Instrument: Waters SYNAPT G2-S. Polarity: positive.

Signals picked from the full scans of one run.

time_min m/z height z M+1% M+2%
14.06 232.8664 5.8e2 - - -
14.06 263.8704 5.2e2 - - -
14.06 297.8357 4.9e2 - - -
14.06 259.8944 4.8e2 - - -
14.06 329.8059 4.8e2 - - -
14.06 122.9685 4.7e2 - - -
14.06 277.8895 3.4e2 - - -
14.06 231.9598 3.2e2 - - -
14.06 336.8057 3.0e2 - - -
14.06 225.8561 2.9e2 - - -
14.12 172.8618 1.6e3 - - -
14.12 237.9371 1.4e3 - - -
14.12 453.7823 1.2e3 - - -
14.12 248.3589 9.1e2 - - -
14.12 409.7606 8.9e2 - - -
14.12 260.8620 7.5e2 - - -
14.12 219.8969 7.0e2 - - -
14.12 278.3405 6.0e2 - - -
14.12 305.8616 5.2e2 - - -
14.12 180.4242 5.1e2 - - -
14.12 229.8854 4.1e2 - - -
14.12 189.9391 3.7e2 - - -
14.12 313.8472 3.6e2 - - -
14.12 180.8934 3.3e2 - - -
14.12 375.8506 3.3e2 - - -
14.12 293.8404 2.7e2 - - -
14.20 219.9264 8.6e2 - - -
14.20 408.8511 6.8e2 - - -
14.20 187.4051 5.7e2 - - -
14.20 240.8885 3.0e2 - - -
14.25 303.8826 1.8e3 - - -
14.25 379.7862 3.9e2 - - -
14.25 451.7868 3.2e2 - - -
14.25 256.8799 2.8e2 - - -
14.25 375.8095 2.7e2 - - -
14.25 195.9492 2.5e2 - - -
14.25 414.7624 2.3e2 - - -
14.33 365.1042 6.9e2 - - -
14.33 445.8051 6.4e2 - - -
14.33 105.9628 4.3e2 - - -
14.33 288.9124 2.8e2 - - -
14.39 252.8967 5.8e2 - - -
14.39 181.9864 3.5e2 - - -
14.39 413.7654 2.5e2 - - -
14.47 229.1404 2.5e3 - - -
14.47 197.9070 6.1e2 - - -
14.53 210.9300 8.0e2 - - -
14.53 131.9667 3.1e2 - - -
14.53 370.8352 2.1e2 - - -
14.58 247.8950 9.2e2 - - -
14.66 464.7404 3.1e2 - - -
14.72 267.9139 2.6e2 - - -
